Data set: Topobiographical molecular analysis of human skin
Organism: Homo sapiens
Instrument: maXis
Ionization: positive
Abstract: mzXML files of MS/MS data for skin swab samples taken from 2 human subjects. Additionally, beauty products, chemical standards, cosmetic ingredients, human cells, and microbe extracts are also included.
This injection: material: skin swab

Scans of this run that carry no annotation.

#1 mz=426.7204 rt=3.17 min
[261.1302, 137]; [274.1371, 162]; [275.1378, 137]; [305.1523, 128]; [347.1672, 187]; [393.2061, 115]; [415.2223, 762]; [415.7235, 629]; [416.2258, 535]; [416.7277, 196]; [423.7408, 246]; [424.2338, 339]; [424.7461, 137]; [426.7152, 999]

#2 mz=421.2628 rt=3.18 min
[133.0844, 121]; [230.1127, 68]; [274.1398, 87]; [349.1793, 78]; [362.1836, 73]; [404.2299, 297]; [404.7379, 247]; [412.7443, 393]; [413.2461, 187]; [413.7506, 68]; [415.2227, 999]; [415.7231, 460]; [416.2262, 94]; [421.2584, 277]

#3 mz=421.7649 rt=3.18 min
[133.0840, 201]; [249.1605, 97]; [252.1187, 136]; [267.1163, 107]; [329.6957, 97]; [384.1964, 110]; [404.7328, 136]; [405.2160, 165]; [412.7452, 999]; [413.2473, 188]; [413.7516, 94]; [415.2247, 723]; [415.7217, 324]; [420.2611, 97]

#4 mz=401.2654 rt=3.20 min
[133.0857, 221]; [177.1103, 108]; [210.1141, 131]; [254.1409, 67]; [384.2340, 409]; [384.7337, 155]; [385.2378, 70]; [392.7477, 597]; [393.2481, 184]; [393.7128, 112]; [395.2245, 999]; [395.7265, 378]; [396.2278, 97]; [401.2614, 127]

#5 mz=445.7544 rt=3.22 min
[133.0852, 84]; [296.1492, 84]; [391.1914, 110]; [426.2420, 159]; [426.7437, 143]; [434.7543, 290]; [435.2621, 189]; [435.7579, 98]; [437.2364, 999]; [437.7357, 430]; [438.2395, 289]; [443.2685, 118]; [443.7710, 151]; [445.7484, 639]

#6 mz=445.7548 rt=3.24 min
[133.0857, 197]; [233.0772, 999]; [234.0807, 234]; [296.1574, 163]; [434.7585, 149]; [435.2200, 136]; [435.2560, 117]; [435.7604, 210]; [437.2352, 643]; [437.7318, 475]; [438.2340, 112]; [443.2733, 127]; [443.7713, 180]; [445.7508, 448]

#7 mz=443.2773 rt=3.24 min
[133.0845, 50]; [233.0764, 999]; [234.0789, 129]; [235.0825, 89]; [340.1813, 56]; [426.2431, 53]; [426.7407, 70]; [434.7577, 181]; [435.2564, 41]; [435.7627, 48]; [437.2375, 238]; [437.7380, 136]; [438.2333, 45]; [443.2708, 108]

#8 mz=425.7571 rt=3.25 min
[133.0840, 158]; [177.1092, 142]; [188.0953, 135]; [210.1146, 106]; [232.1242, 124]; [407.2497, 133]; [414.7589, 609]; [415.2668, 294]; [415.7598, 131]; [417.2368, 999]; [417.7412, 317]; [418.2399, 214]; [423.2824, 149]; [425.7535, 356]

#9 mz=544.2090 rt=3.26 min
[125.0613, 82]; [126.0658, 104]; [133.0851, 167]; [153.0554, 193]; [181.0485, 999]; [182.0511, 67]; [185.0786, 280]; [199.0618, 113]; [219.1183, 76]; [243.1179, 87]; [283.0811, 78]; [325.0916, 89]; [337.1064, 249]; [343.1007, 243]

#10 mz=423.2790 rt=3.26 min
[133.0866, 184]; [149.0561, 367]; [177.1216, 164]; [211.0948, 309]; [232.1294, 151]; [252.1266, 161]; [406.2466, 264]; [406.7494, 206]; [414.7597, 696]; [415.2580, 284]; [417.2388, 999]; [417.7409, 313]; [418.2421, 161]; [421.1521, 129]

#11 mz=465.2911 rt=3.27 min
[133.0855, 111]; [177.1111, 164]; [296.1520, 102]; [351.2025, 83]; [391.1918, 79]; [415.7206, 76]; [448.2586, 355]; [448.7589, 83]; [456.7709, 863]; [457.2713, 434]; [457.7705, 150]; [459.2485, 999]; [459.7535, 350]; [460.2523, 111]

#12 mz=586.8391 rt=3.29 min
[217.1018, 123]; [337.1961, 107]; [349.1807, 118]; [393.2103, 110]; [567.3289, 241]; [575.8383, 330]; [576.3453, 252]; [576.8447, 170]; [578.3236, 490]; [578.8249, 275]; [579.3228, 181]; [584.3558, 338]; [584.8559, 322]; [586.8331, 999]

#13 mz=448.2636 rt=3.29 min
[133.0849, 236]; [243.1509, 168]; [265.1632, 153]; [298.1605, 172]; [426.2474, 149]; [428.2587, 179]; [436.7715, 217]; [437.2371, 263]; [437.2701, 275]; [438.2859, 187]; [439.2511, 999]; [439.7550, 496]; [440.2578, 351]; [448.2595, 713]

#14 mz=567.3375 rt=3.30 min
[133.0871, 117]; [166.0958, 53]; [250.1324, 95]; [305.1529, 58]; [337.1089, 55]; [375.2030, 58]; [478.2235, 53]; [514.8058, 53]; [556.3124, 74]; [556.8005, 105]; [558.3220, 58]; [565.2921, 76]; [565.3293, 109]; [567.3294, 999]

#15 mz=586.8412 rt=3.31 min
[133.0865, 116]; [195.1227, 79]; [305.1573, 76]; [437.2327, 90]; [567.3303, 213]; [575.8465, 370]; [576.3419, 278]; [576.8489, 93]; [578.3235, 370]; [578.8241, 280]; [579.3246, 133]; [584.3566, 253]; [584.8564, 209]; [586.8353, 999]

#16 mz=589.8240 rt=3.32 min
[133.0847, 303]; [217.1017, 224]; [337.1045, 157]; [378.2263, 152]; [393.2109, 286]; [545.3160, 152]; [551.1858, 163]; [578.3196, 606]; [578.8223, 662]; [579.3264, 393]; [586.8296, 960]; [587.3370, 999]; [587.8370, 281]; [589.8237, 797]

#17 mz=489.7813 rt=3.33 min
[133.0844, 86]; [177.1129, 91]; [391.1891, 73]; [470.2687, 83]; [470.7701, 83]; [478.7831, 499]; [479.2825, 244]; [479.7854, 108]; [481.2653, 454]; [481.7661, 238]; [482.2597, 138]; [487.2952, 492]; [487.7987, 146]; [489.7751, 999]

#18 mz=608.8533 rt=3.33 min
[131.0661, 120]; [133.0846, 315]; [261.1300, 200]; [350.1908, 131]; [393.2035, 152]; [567.3120, 147]; [597.8556, 361]; [598.3571, 289]; [600.3372, 649]; [600.8372, 449]; [601.3337, 214]; [606.3684, 767]; [606.8704, 545]; [608.8447, 999]

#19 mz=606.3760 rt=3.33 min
[177.1125, 87]; [261.1296, 136]; [305.1540, 104]; [349.1876, 110]; [365.1352, 136]; [393.2134, 158]; [437.2337, 85]; [597.8579, 577]; [598.3565, 360]; [598.8558, 175]; [600.3306, 309]; [600.8387, 219]; [601.3444, 126]; [606.3685, 999]

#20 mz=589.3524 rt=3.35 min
[133.0835, 999]; [222.1346, 382]; [239.1450, 323]; [251.1595, 304]; [287.1522, 362]; [305.1552, 333]; [315.0464, 245]; [371.2267, 411]; [407.1871, 245]; [578.3284, 255]; [578.8358, 323]; [579.3243, 284]; [586.8281, 558]; [587.3239, 774]

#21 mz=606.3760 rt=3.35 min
[133.0853, 178]; [261.1297, 165]; [265.1421, 235]; [349.1828, 165]; [393.2028, 301]; [437.2302, 264]; [481.2656, 215]; [525.2947, 161]; [547.2974, 140]; [597.8557, 999]; [598.3586, 487]; [600.3323, 883]; [600.8355, 565]; [601.3419, 178]

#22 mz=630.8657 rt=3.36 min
[133.0854, 65]; [327.1936, 83]; [481.2580, 77]; [611.3605, 94]; [611.8563, 102]; [619.8642, 274]; [620.3711, 312]; [620.8802, 143]; [621.3635, 69]; [622.3446, 251]; [622.8438, 275]; [628.3802, 460]; [628.8815, 386]; [630.8597, 999]

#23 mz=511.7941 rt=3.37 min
[117.0904, 126]; [155.0666, 110]; [177.1136, 148]; [349.1779, 102]; [481.2668, 99]; [492.2794, 102]; [500.8008, 395]; [501.3038, 215]; [503.2728, 274]; [503.7687, 266]; [504.2817, 126]; [509.3104, 220]; [509.8178, 344]; [511.7888, 999]

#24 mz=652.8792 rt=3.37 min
[111.0393, 117]; [195.1238, 102]; [305.1469, 135]; [337.1004, 245]; [337.1672, 150]; [349.1953, 102]; [481.2652, 110]; [547.2824, 106]; [641.8757, 201]; [644.3604, 271]; [644.8649, 154]; [650.3915, 132]; [650.8900, 209]; [652.8735, 999]

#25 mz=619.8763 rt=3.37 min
[107.0686, 57]; [113.0575, 57]; [133.0853, 128]; [177.1080, 90]; [265.1874, 62]; [287.1523, 70]; [313.1070, 59]; [365.1259, 73]; [393.2047, 77]; [565.2819, 59]; [611.3577, 165]; [611.8607, 119]; [612.8610, 66]; [619.8684, 999]

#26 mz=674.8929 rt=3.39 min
[133.0827, 188]; [331.1664, 120]; [406.1729, 104]; [481.2644, 191]; [649.5046, 107]; [650.3966, 117]; [655.3904, 130]; [663.8940, 172]; [664.3987, 101]; [666.3707, 165]; [666.8679, 110]; [672.4081, 347]; [672.9092, 357]; [674.8879, 999]

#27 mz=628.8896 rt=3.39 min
[133.0863, 206]; [239.1444, 141]; [261.1251, 191]; [391.2152, 145]; [481.2611, 267]; [525.2874, 137]; [611.8587, 153]; [619.8727, 644]; [620.3721, 492]; [620.8727, 343]; [622.3452, 511]; [623.3377, 164]; [623.3940, 141]; [628.8810, 999]

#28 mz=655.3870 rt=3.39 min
[133.0842, 275]; [214.1019, 92]; [217.1029, 102]; [303.0933, 108]; [349.1837, 108]; [437.2433, 98]; [481.2558, 98]; [644.3615, 292]; [644.8613, 282]; [652.3427, 315]; [652.8730, 999]; [653.2048, 98]; [653.3782, 698]; [653.8758, 557]

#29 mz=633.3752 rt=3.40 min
[133.0850, 66]; [134.0827, 32]; [155.0719, 51]; [261.1263, 33]; [337.1014, 33]; [349.1792, 33]; [365.1415, 33]; [459.2857, 32]; [622.3458, 57]; [622.8383, 37]; [630.8594, 152]; [631.3603, 137]; [631.8649, 99]; [633.3669, 999]

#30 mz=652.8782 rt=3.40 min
[133.0847, 245]; [239.1413, 78]; [337.1027, 134]; [437.2330, 75]; [459.2147, 72]; [633.3833, 78]; [641.8788, 291]; [642.3900, 213]; [642.8877, 101]; [644.3579, 258]; [644.8616, 149]; [650.3943, 497]; [650.8964, 408]; [652.8701, 999]

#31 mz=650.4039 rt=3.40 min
[111.0443, 106]; [133.0837, 185]; [155.0701, 94]; [305.1552, 120]; [337.1026, 187]; [437.2350, 146]; [481.2576, 96]; [641.8842, 387]; [642.3915, 408]; [642.8763, 233]; [644.3624, 300]; [644.8655, 120]; [645.3612, 103]; [650.3943, 999]

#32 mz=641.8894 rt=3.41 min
[133.0844, 183]; [167.0682, 86]; [177.1091, 102]; [239.1495, 65]; [360.0335, 67]; [393.2013, 81]; [399.1432, 72]; [419.2249, 65]; [557.6031, 67]; [633.3680, 90]; [633.8664, 208]; [634.3804, 127]; [640.3134, 74]; [641.8821, 999]

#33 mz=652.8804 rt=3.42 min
[133.0847, 82]; [217.1054, 67]; [261.1310, 85]; [393.2104, 103]; [437.2328, 147]; [525.2834, 96]; [641.8815, 215]; [642.3852, 111]; [642.8846, 81]; [644.3618, 151]; [644.8642, 136]; [650.3969, 533]; [650.8942, 424]; [652.8722, 999]

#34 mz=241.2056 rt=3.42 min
[109.0974, 89]; [109.1119, 54]; [123.1176, 108]; [137.1295, 59]; [184.0356, 54]; [209.1514, 82]; [218.0982, 56]; [221.0815, 56]; [222.0344, 54]; [228.1431, 56]; [231.1137, 52]; [239.1240, 80]; [239.2326, 52]; [241.2022, 999]

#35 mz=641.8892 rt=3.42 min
[133.0854, 213]; [195.1256, 91]; [305.1584, 79]; [349.1846, 91]; [393.2117, 137]; [542.2921, 76]; [544.8230, 76]; [622.3371, 85]; [633.3669, 146]; [633.8699, 76]; [634.3691, 112]; [637.7221, 76]; [639.2913, 106]; [641.8865, 999]

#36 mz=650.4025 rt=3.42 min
[133.0838, 343]; [177.1090, 128]; [201.1151, 92]; [287.1378, 105]; [337.1042, 156]; [375.2017, 95]; [525.2775, 123]; [641.8843, 497]; [642.3789, 307]; [642.8781, 118]; [644.3670, 330]; [644.8620, 138]; [645.3510, 105]; [650.3951, 999]

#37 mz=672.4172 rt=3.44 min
[131.0726, 329]; [133.0851, 865]; [177.1090, 412]; [261.1274, 350]; [331.1690, 288]; [349.1786, 474]; [393.2068, 314]; [437.2293, 489]; [663.8966, 999]; [664.3959, 345]; [664.8965, 355]; [666.3749, 453]; [666.8779, 577]; [667.3693, 299]

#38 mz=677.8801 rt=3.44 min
[133.0854, 64]; [261.1316, 65]; [305.1520, 67]; [365.1357, 122]; [393.2118, 82]; [437.2327, 97]; [481.2599, 81]; [569.3127, 76]; [666.3715, 86]; [666.8793, 125]; [674.3585, 154]; [674.8870, 999]; [675.3882, 745]; [675.8889, 411]

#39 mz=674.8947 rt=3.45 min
[133.0871, 146]; [365.1335, 92]; [393.2086, 62]; [438.2350, 61]; [655.3793, 71]; [663.8945, 192]; [664.3962, 142]; [664.8953, 80]; [665.3882, 62]; [666.3743, 244]; [666.8763, 75]; [667.3735, 68]; [672.4062, 999]; [672.9084, 471]

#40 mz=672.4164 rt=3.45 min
[131.0884, 129]; [133.0845, 396]; [261.1313, 165]; [349.1784, 208]; [393.2016, 247]; [415.2465, 133]; [481.2546, 168]; [525.2880, 212]; [663.8963, 654]; [664.3950, 188]; [664.8839, 141]; [666.3737, 341]; [666.8776, 298]; [672.4086, 999]

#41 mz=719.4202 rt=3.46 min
[133.0839, 604]; [199.0574, 224]; [269.1325, 182]; [349.1819, 276]; [525.2825, 245]; [569.3042, 234]; [707.9329, 193]; [708.4142, 338]; [710.3967, 208]; [710.9030, 239]; [716.4350, 682]; [716.9359, 781]; [717.4285, 193]; [719.4105, 999]

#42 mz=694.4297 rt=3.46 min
[133.0857, 190]; [177.1084, 113]; [239.1442, 93]; [243.1193, 99]; [349.1881, 107]; [437.2366, 133]; [481.2621, 170]; [685.9086, 353]; [686.4138, 172]; [686.9189, 91]; [688.3852, 208]; [688.8939, 208]; [689.3791, 95]; [694.4227, 999]

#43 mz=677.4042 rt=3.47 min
[131.0670, 265]; [133.0839, 475]; [177.1087, 247]; [181.0481, 469]; [199.0897, 419]; [243.1232, 352]; [265.1626, 222]; [337.1030, 321]; [365.1334, 999]; [481.2532, 321]; [666.3810, 241]; [674.8864, 734]; [675.3900, 907]; [675.8844, 734]

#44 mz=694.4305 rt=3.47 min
[131.0686, 250]; [133.0862, 860]; [287.1595, 267]; [305.1540, 290]; [331.1819, 261]; [349.1819, 453]; [393.2066, 372]; [437.2362, 314]; [481.2630, 558]; [569.3154, 250]; [685.9044, 999]; [686.4133, 871]; [686.9143, 302]; [688.3851, 488]

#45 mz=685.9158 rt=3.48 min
[133.0841, 249]; [175.0980, 66]; [177.1128, 87]; [181.0439, 87]; [221.1377, 114]; [271.1617, 66]; [277.0967, 64]; [305.1515, 89]; [481.2590, 104]; [592.3096, 77]; [677.3798, 100]; [677.9081, 93]; [678.4014, 91]; [685.9061, 999]

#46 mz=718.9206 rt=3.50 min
[133.0845, 101]; [177.1101, 103]; [181.0486, 96]; [239.1511, 87]; [349.1805, 141]; [393.2077, 129]; [437.2393, 74]; [481.2536, 119]; [525.2886, 116]; [707.9257, 87]; [710.3937, 92]; [716.4369, 836]; [716.9366, 539]; [718.9125, 999]

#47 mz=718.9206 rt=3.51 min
[133.0858, 81]; [305.1555, 72]; [419.2265, 65]; [437.2340, 99]; [481.2566, 76]; [525.2855, 79]; [707.9233, 118]; [708.4180, 105]; [708.9258, 56]; [710.3991, 96]; [710.9045, 54]; [716.4341, 715]; [716.9373, 457]; [718.9147, 999]

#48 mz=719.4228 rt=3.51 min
[133.0829, 239]; [177.1130, 161]; [181.0462, 137]; [393.2142, 142]; [481.2620, 242]; [707.9187, 152]; [708.4202, 178]; [710.4015, 133]; [710.9048, 148]; [711.4081, 133]; [716.4348, 886]; [716.9402, 855]; [717.4364, 305]; [719.4156, 999]

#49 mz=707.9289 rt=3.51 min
[133.0848, 388]; [261.1239, 93]; [331.1773, 93]; [365.1372, 234]; [391.1997, 104]; [481.2683, 82]; [507.2733, 80]; [525.2865, 85]; [569.3123, 109]; [699.4229, 93]; [699.8979, 151]; [700.4219, 93]; [706.3878, 77]; [707.9221, 999]

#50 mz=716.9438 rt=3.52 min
[133.0848, 303]; [181.0489, 484]; [189.0866, 209]; [307.0766, 131]; [325.1006, 175]; [343.1009, 299]; [420.2285, 135]; [481.2601, 138]; [525.2852, 148]; [707.9132, 195]; [708.4219, 219]; [708.9208, 199]; [710.3930, 148]; [716.9340, 999]

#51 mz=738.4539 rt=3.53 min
[133.0855, 178]; [287.1500, 77]; [305.1544, 111]; [307.1810, 100]; [349.1873, 68]; [438.2372, 73]; [481.2651, 79]; [525.2838, 86]; [729.9288, 176]; [730.4465, 207]; [731.4344, 81]; [732.4114, 83]; [732.9270, 113]; [738.4484, 999]

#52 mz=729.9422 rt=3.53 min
[97.0600, 104]; [113.0605, 126]; [133.0845, 350]; [269.1358, 101]; [289.1188, 76]; [349.1892, 98]; [419.2263, 98]; [437.2311, 87]; [481.2534, 104]; [556.2908, 95]; [698.9104, 120]; [721.4318, 104]; [727.2534, 92]; [729.9345, 999]

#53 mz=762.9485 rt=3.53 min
[133.0855, 433]; [177.1139, 294]; [305.1559, 250]; [349.1767, 264]; [351.2081, 206]; [393.2122, 375]; [687.8484, 213]; [751.9344, 213]; [752.9435, 301]; [754.4257, 345]; [760.3685, 272]; [760.4644, 646]; [760.9577, 404]; [762.9391, 999]

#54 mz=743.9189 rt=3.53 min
[133.0831, 112]; [199.0986, 70]; [319.1853, 63]; [349.1839, 72]; [437.2368, 65]; [481.2592, 89]; [525.2963, 65]; [569.3181, 102]; [733.4272, 102]; [740.4031, 120]; [740.4500, 98]; [740.9269, 999]; [741.4250, 701]; [741.9304, 254]

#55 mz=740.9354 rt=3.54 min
[133.0844, 114]; [177.1095, 62]; [221.1289, 51]; [243.1212, 73]; [261.1272, 58]; [481.2613, 88]; [525.2908, 97]; [729.9388, 119]; [730.4367, 71]; [730.9326, 51]; [738.4488, 505]; [738.9520, 543]; [739.2236, 75]; [740.9261, 999]

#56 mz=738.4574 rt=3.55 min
[133.0827, 170]; [166.0958, 90]; [349.1756, 96]; [371.2293, 107]; [375.1996, 88]; [437.2386, 126]; [479.2501, 90]; [525.2854, 101]; [569.3052, 112]; [729.9348, 145]; [730.4377, 88]; [731.4230, 104]; [733.4280, 110]; [738.4474, 999]

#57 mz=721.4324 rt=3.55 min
[117.0710, 359]; [133.0863, 615]; [181.0473, 423]; [197.0811, 320]; [202.1173, 333]; [350.1322, 372]; [385.1009, 346]; [427.1321, 333]; [509.5548, 346]; [619.2709, 320]; [716.9274, 346]; [718.9085, 576]; [719.4035, 999]; [719.9037, 640]

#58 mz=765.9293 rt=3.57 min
[133.0854, 104]; [206.0880, 107]; [217.1029, 133]; [437.2307, 122]; [481.2590, 166]; [525.2979, 202]; [569.3066, 116]; [613.3317, 122]; [754.4305, 148]; [762.4137, 116]; [762.9385, 987]; [763.4416, 904]; [763.9398, 486]; [765.9222, 999]

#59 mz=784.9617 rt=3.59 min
[110.0652, 90]; [133.0851, 170]; [177.1094, 110]; [331.1714, 79]; [365.1324, 88]; [437.2293, 88]; [565.2840, 84]; [569.3158, 142]; [773.9641, 77]; [774.4555, 80]; [776.4398, 82]; [782.4730, 576]; [782.9775, 509]; [784.9528, 999]

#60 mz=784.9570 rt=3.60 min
[133.0826, 150]; [177.1125, 154]; [185.0945, 154]; [289.1797, 150]; [365.1349, 666]; [365.1852, 143]; [366.1382, 322]; [393.2124, 146]; [437.2393, 220]; [569.3087, 143]; [776.9576, 135]; [782.4676, 567]; [782.9734, 575]; [784.9475, 999]

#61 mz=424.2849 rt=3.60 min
[109.1016, 74]; [139.0476, 74]; [168.0695, 74]; [182.0854, 78]; [192.0743, 95]; [193.0659, 74]; [218.0929, 85]; [231.0926, 74]; [247.0916, 88]; [286.9021, 78]; [373.2239, 78]; [378.2781, 81]; [422.2143, 120]; [424.2816, 999]

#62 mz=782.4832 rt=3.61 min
[133.0855, 132]; [186.1129, 113]; [207.0637, 98]; [349.1814, 102]; [363.1786, 170]; [364.1826, 151]; [365.1344, 999]; [365.1956, 136]; [366.1380, 279]; [401.2235, 132]; [508.3124, 98]; [525.2815, 109]; [569.3226, 124]; [678.8210, 98]

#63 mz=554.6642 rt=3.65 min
[133.0841, 375]; [177.1102, 152]; [239.1528, 164]; [283.1651, 169]; [327.1992, 164]; [545.6571, 287]; [545.9872, 257]; [546.3273, 223]; [547.3176, 177]; [547.6508, 169]; [551.3341, 257]; [551.6640, 303]; [552.9821, 683]; [554.6581, 999]

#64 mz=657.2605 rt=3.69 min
[131.0748, 107]; [140.0473, 103]; [181.0478, 999]; [182.0510, 176]; [199.0614, 162]; [283.0743, 136]; [301.0892, 121]; [321.1527, 202]; [339.1659, 103]; [343.1010, 250]; [344.1046, 132]; [402.8381, 110]; [551.1108, 110]; [597.0371, 107]

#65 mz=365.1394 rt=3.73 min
[109.1015, 60]; [132.0850, 63]; [163.0758, 63]; [166.1034, 63]; [182.1498, 60]; [195.0998, 60]; [221.1643, 58]; [283.1527, 58]; [333.7038, 58]; [347.2882, 58]; [349.2435, 63]; [363.1794, 124]; [363.2159, 132]; [365.1349, 999]

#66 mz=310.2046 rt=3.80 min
[95.0783, 356]; [100.0745, 588]; [101.0790, 588]; [127.0747, 411]; [128.1046, 643]; [135.0468, 383]; [165.1221, 452]; [193.1536, 328]; [207.1352, 999]; [257.1871, 356]; [275.1990, 684]; [291.1678, 452]; [292.1796, 342]; [293.2021, 643]

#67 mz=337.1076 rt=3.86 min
[139.0663, 60]; [151.0753, 71]; [165.0571, 68]; [173.1069, 65]; [177.0899, 57]; [178.9973, 77]; [201.0925, 60]; [220.9869, 68]; [224.1100, 79]; [252.1266, 60]; [267.0323, 62]; [295.0274, 79]; [335.1773, 236]; [337.1035, 999]

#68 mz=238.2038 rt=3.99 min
[105.0328, 400]; [106.0362, 155]; [117.0947, 48]; [137.0923, 43]; [140.0764, 57]; [160.9048, 46]; [163.0276, 43]; [163.0741, 999]; [164.0761, 189]; [165.0801, 77]; [167.0401, 43]; [179.9082, 55]; [191.0381, 43]; [238.2023, 482]

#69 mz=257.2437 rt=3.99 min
[105.0321, 374]; [111.0456, 66]; [121.0992, 72]; [124.1246, 75]; [135.1138, 101]; [138.9586, 69]; [149.1315, 86]; [163.0737, 999]; [163.1114, 63]; [164.0782, 167]; [165.0747, 63]; [178.0649, 69]; [239.1251, 124]; [239.1466, 72]

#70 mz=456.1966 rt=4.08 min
[139.0545, 633]; [146.0807, 732]; [166.1340, 633]; [191.0681, 633]; [212.9803, 699]; [227.1680, 666]; [241.0718, 699]; [245.0952, 999]; [255.1630, 666]; [261.1083, 932]; [296.0218, 766]; [302.1730, 666]; [417.2042, 732]

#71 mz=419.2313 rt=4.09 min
[171.0981, 118]; [213.1112, 550]; [214.1114, 128]; [227.1242, 670]; [228.1298, 102]; [231.1208, 403]; [245.1360, 411]; [246.1386, 134]; [261.1082, 144]; [383.2075, 264]; [384.2086, 118]; [401.2168, 999]; [402.2167, 232]; [417.1517, 91]

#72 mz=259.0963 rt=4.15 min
[91.0583, 197]; [119.0837, 140]; [121.0973, 134]; [123.1144, 153]; [131.1089, 121]; [136.0467, 134]; [145.1213, 146]; [169.0994, 159]; [195.1794, 178]; [232.1152, 134]; [236.8859, 146]; [241.0688, 134]; [257.2476, 210]; [259.0936, 999]

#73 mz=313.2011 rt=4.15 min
[105.0316, 141]; [107.0492, 86]; [113.0934, 80]; [129.0952, 102]; [139.0757, 70]; [149.0580, 166]; [150.0630, 70]; [175.1111, 74]; [228.1281, 77]; [230.0087, 74]; [277.2174, 93]; [278.2251, 74]; [295.1383, 74]; [313.1978, 999]

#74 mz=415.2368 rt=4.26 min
[97.1021, 62]; [97.9651, 58]; [99.0821, 67]; [111.0393, 51]; [144.1099, 48]; [171.0981, 143]; [189.1112, 110]; [191.0683, 48]; [227.1269, 186]; [228.1311, 85]; [233.0825, 48]; [355.3449, 48]; [397.2186, 163]; [415.2325, 999]

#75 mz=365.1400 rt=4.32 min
[93.0440, 540]; [103.0534, 810]; [105.0021, 621]; [121.0374, 540]; [139.0429, 540]; [154.0491, 621]; [167.0709, 999]; [225.1083, 567]; [233.0749, 594]; [245.1889, 540]; [290.2559, 621]; [346.1962, 594]; [348.2538, 891]; [363.2073, 891]

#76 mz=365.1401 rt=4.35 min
[95.0821, 43]; [129.0228, 45]; [143.0854, 47]; [183.0727, 45]; [187.0551, 43]; [209.1151, 53]; [218.1381, 43]; [219.0876, 53]; [221.0785, 45]; [277.1860, 55]; [345.1805, 45]; [348.2521, 43]; [363.1977, 169]; [365.1347, 999]

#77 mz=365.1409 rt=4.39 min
[105.0347, 63]; [119.0845, 56]; [166.0932, 54]; [168.0772, 61]; [170.0419, 54]; [173.0991, 56]; [232.1395, 66]; [245.1142, 54]; [276.2172, 51]; [292.9482, 58]; [329.1688, 51]; [363.1490, 54]; [363.2049, 76]; [365.1357, 999]

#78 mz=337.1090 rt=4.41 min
[133.0993, 87]; [147.0894, 63]; [176.0728, 63]; [179.1038, 57]; [191.1040, 57]; [193.1598, 60]; [247.2510, 78]; [311.0645, 69]; [319.2422, 63]; [333.7439, 63]; [335.1292, 111]; [335.1813, 176]; [335.2198, 63]; [337.1042, 999]

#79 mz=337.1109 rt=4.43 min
[165.0264, 657]; [183.1144, 542]; [205.1273, 542]; [207.0997, 542]; [210.1292, 571]; [211.1998, 657]; [215.1709, 685]; [240.2238, 657]; [240.9146, 628]; [256.8683, 571]; [285.0831, 571]; [293.0944, 600]; [300.1928, 600]; [335.1804, 999]

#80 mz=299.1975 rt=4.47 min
[109.1046, 105]; [112.0724, 98]; [120.0788, 86]; [185.1160, 90]; [224.2529, 101]; [226.2148, 128]; [234.2197, 120]; [236.2371, 109]; [249.2212, 135]; [257.2440, 368]; [264.2316, 94]; [266.2477, 999]; [275.2542, 94]; [284.2524, 143]

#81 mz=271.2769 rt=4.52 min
[103.0754, 44]; [127.0700, 40]; [193.0932, 51]; [215.0977, 47]; [221.0554, 57]; [229.2128, 71]; [240.2309, 999]; [241.2341, 275]; [247.0850, 40]; [247.2194, 44]; [254.2480, 172]; [256.2279, 45]; [256.2597, 44]; [271.2730, 805]

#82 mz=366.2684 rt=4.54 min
[93.0478, 714]; [133.0968, 599]; [153.0733, 714]; [158.0784, 770]; [178.1205, 599]; [185.0077, 685]; [211.1100, 657]; [223.0516, 742]; [266.9677, 628]; [267.1074, 685]; [267.1623, 628]; [320.2657, 685]; [321.2592, 628]; [348.2494, 999]

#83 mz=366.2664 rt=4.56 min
[157.1166, 347]; [165.0008, 319]; [195.1626, 319]; [199.0957, 406]; [204.1773, 304]; [224.0891, 420]; [243.0577, 347]; [243.1073, 347]; [251.1110, 391]; [263.0709, 319]; [323.1829, 304]; [329.1793, 319]; [364.2198, 463]; [366.2715, 999]

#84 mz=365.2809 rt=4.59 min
[126.0527, 58]; [157.1221, 92]; [169.1329, 26]; [175.1357, 30]; [240.2291, 32]; [262.2108, 163]; [263.2192, 31]; [291.1865, 24]; [307.2698, 187]; [308.2777, 40]; [349.2543, 38]; [362.2549, 28]; [363.2637, 28]; [365.2756, 999]

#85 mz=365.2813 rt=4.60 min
[99.0791, 90]; [126.0506, 449]; [156.0766, 105]; [157.1231, 230]; [193.1624, 117]; [240.2285, 347]; [243.0949, 105]; [262.2122, 992]; [263.2150, 160]; [264.2266, 94]; [284.1672, 101]; [307.2684, 999]; [308.2789, 140]; [349.2618, 152]

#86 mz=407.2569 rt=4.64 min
[121.0360, 565]; [139.0492, 924]; [153.0881, 452]; [171.0984, 414]; [225.1677, 509]; [235.1691, 490]; [245.1543, 471]; [247.0819, 433]; [331.2059, 396]; [349.2172, 490]; [387.1945, 584]; [388.2515, 396]; [404.1518, 414]; [405.2574, 999]

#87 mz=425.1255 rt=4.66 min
[95.0801, 267]; [129.0183, 324]; [143.1091, 309]; [149.9848, 281]; [193.1210, 324]; [267.1139, 309]; [278.1135, 295]; [326.9107, 281]; [337.0534, 281]; [341.1612, 309]; [395.0730, 999]; [410.0974, 746]; [411.1021, 408]; [423.2347, 281]

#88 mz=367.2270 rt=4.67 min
[105.0672, 75]; [149.0562, 78]; [167.0707, 78]; [172.0047, 85]; [189.1055, 89]; [197.0140, 100]; [255.1185, 92]; [271.0732, 75]; [282.2033, 85]; [297.0387, 78]; [298.1499, 78]; [333.0503, 82]; [353.1891, 85]; [365.1334, 999]

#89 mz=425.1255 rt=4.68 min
[145.1044, 111]; [157.0941, 121]; [164.9983, 111]; [177.0607, 111]; [209.1130, 111]; [260.1286, 127]; [297.1415, 116]; [299.0501, 137]; [300.0789, 121]; [387.2205, 137]; [395.0761, 185]; [410.0941, 999]; [411.0979, 248]; [423.2403, 185]

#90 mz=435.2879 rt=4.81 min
[123.1143, 68]; [139.0473, 100]; [159.1165, 65]; [173.0858, 65]; [198.1150, 68]; [307.1423, 74]; [345.0796, 111]; [346.0627, 65]; [349.2470, 71]; [371.2059, 100]; [433.1481, 313]; [433.2574, 253]; [433.2924, 88]; [435.2831, 999]

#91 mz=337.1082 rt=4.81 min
[149.0537, 344]; [181.1609, 327]; [252.1851, 327]; [293.2201, 344]; [313.1013, 327]; [319.1353, 344]; [321.1737, 431]; [335.1562, 482]; [335.2216, 999]
